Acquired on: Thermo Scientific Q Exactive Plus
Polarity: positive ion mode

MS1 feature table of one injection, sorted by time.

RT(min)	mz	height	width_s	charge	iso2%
0.77	194.1022	9.5e5	4	-	-
0.77	113.5867	8.8e5	3	-	-
0.77	217.0818	8.7e5	4	-	-
0.77	198.1235	8.5e5	4	-	-
0.77	293.1704	8.0e5	6	-	-
0.77	288.1187	7.1e5	4	-	-
0.77	170.0922	7.0e5	6	-	-
0.77	234.1446	5.7e5	5	-	-
0.78	252.1076	4.0e6	3	-	-
0.78	490.1759	3.6e6	3	-	-
0.78	131.5421	3.3e6	3	-	-
0.78	249.0454	3.1e6	3	-	-
0.78	101.0709	3.0e6	3	-	-
0.78	164.0917	2.9e6	4	-	-
0.78	309.1291	2.8e6	3	-	-
0.78	248.1240	2.7e6	3	-	-
0.78	289.1503	2.4e6	4	-	-
0.78	273.1078	2.2e6	5	-	-
0.78	143.0814	2.2e6	3	-	-
0.78	273.1554	2.1e6	6	-	-
0.78	705.1838	2.1e6	3	-	-
0.78	296.0975	1.8e6	4	-	-
0.78	270.1181	1.7e6	3	-	-
0.78	136.5895	1.4e6	3	-	-
0.78	209.6184	1.4e6	4	-	-
0.78	112.0868	1.4e6	5	-	-
0.78	543.1311	1.3e6	3	-	-
0.78	362.1665	1.3e6	3	-	-
0.78	476.1599	1.2e6	3	-	-
0.78	342.1391	1.2e6	8	-	-
0.78	234.0973	1.2e6	6	-	-
0.78	308.1338	1.1e6	5	-	-
0.78	652.2286	1.1e6	3	-	-
0.78	90.0520	1.1e6	3	-	-
0.78	326.1443	7.7e5	3	-	-
0.78	462.1809	7.5e5	3	-	-
0.78	333.1765	7.3e5	4	-	-
0.78	250.0932	5.0e5	6	-	-
0.79	97.0283	4.2e6	4	-	-
0.79	271.1286	4.0e6	3	-	-
0.79	187.0711	3.9e6	3	-	-
0.79	180.0865	2.9e6	6	-	-
0.79	192.0865	2.8e6	3	-	-
0.79	151.0865	2.2e6	2	-	-
0.79	190.5999	2.2e6	3	-	-
0.79	282.1182	2.1e6	6	-	-
0.79	178.0708	2.1e6	5	-	-
0.79	183.0500	2.0e6	3	-	-
0.79	163.0600	1.8e6	4	-	-
0.79	325.1132	1.8e6	3	-	-
0.79	174.0997	1.7e6	4	-	-
0.79	129.0657	1.5e6	3	-	-
0.79	236.1126	1.3e6	6	-	-
0.79	148.5362	1.2e6	3	-	-
0.79	256.1025	1.1e6	3	-	-
0.79	365.1050	1.0e6	3	-	-
0.79	360.1495	9.9e5	3	-	-
0.79	143.0501	9.0e5	3	-	-
0.80	531.2022	3.6e6	3	-	-
0.80	145.0494	3.3e6	4	-	-
0.80	596.2764	2.9e6	4	1	-
0.80	127.0389	2.9e6	5	-	-
0.80	202.0707	2.3e6	2	-	-
0.80	292.1022	2.1e6	3	-	-
0.80	196.0950	1.5e6	5	-	-
0.80	304.1501	1.5e6	7	-	-
0.80	406.1313	1.5e6	3	-	-
0.80	231.6132	1.4e6	4	-	-
0.80	220.0815	1.4e6	6	-	-
0.80	99.0440	9.3e5	7	-	-
0.80	416.2132	8.0e5	5	-	-
0.82	144.0654	3.9e6	4	-	-
0.82	263.0871	3.7e6	3	-	-
0.82	337.1601	3.4e6	3	-	-
0.82	366.1392	2.5e6	3	-	-
0.82	198.0870	2.4e6	2	-	-
0.82	168.0654	1.5e6	4	-	-
0.82	98.0600	1.4e6	8	-	-
0.82	200.0915	8.0e5	4	-	-
0.83	201.0867	4.4e6	3	-	-
0.83	347.2173	3.6e6	2	-	-
0.83	82.0653	3.1e6	4	-	-
0.83	236.1490	2.9e6	5	-	-
0.83	140.0704	2.6e6	5	-	-
0.83	244.0924	2.6e6	3	-	-
0.83	307.1495	2.1e6	4	-	-
0.83	157.0971	1.8e6	4	-	-
0.83	224.0587	1.8e6	3	-	-
0.83	256.0814	1.7e6	3	-	-
0.83	259.0921	1.6e6	3	-	-
0.83	234.1335	1.3e6	3	-	-
0.83	176.0552	1.3e6	3	-	-
0.83	197.1283	1.0e6	4	-	-
0.83	96.0443	1.0e6	8	-	-
0.83	228.0977	8.8e5	7	-	-
0.83	301.1396	5.8e5	4	-	-
0.84	321.1289	4.4e6	3	-	-
0.84	190.1072	4.3e6	3	-	-
0.84	305.1341	4.2e6	3	-	-
0.84	317.2068	4.2e6	2	-	-
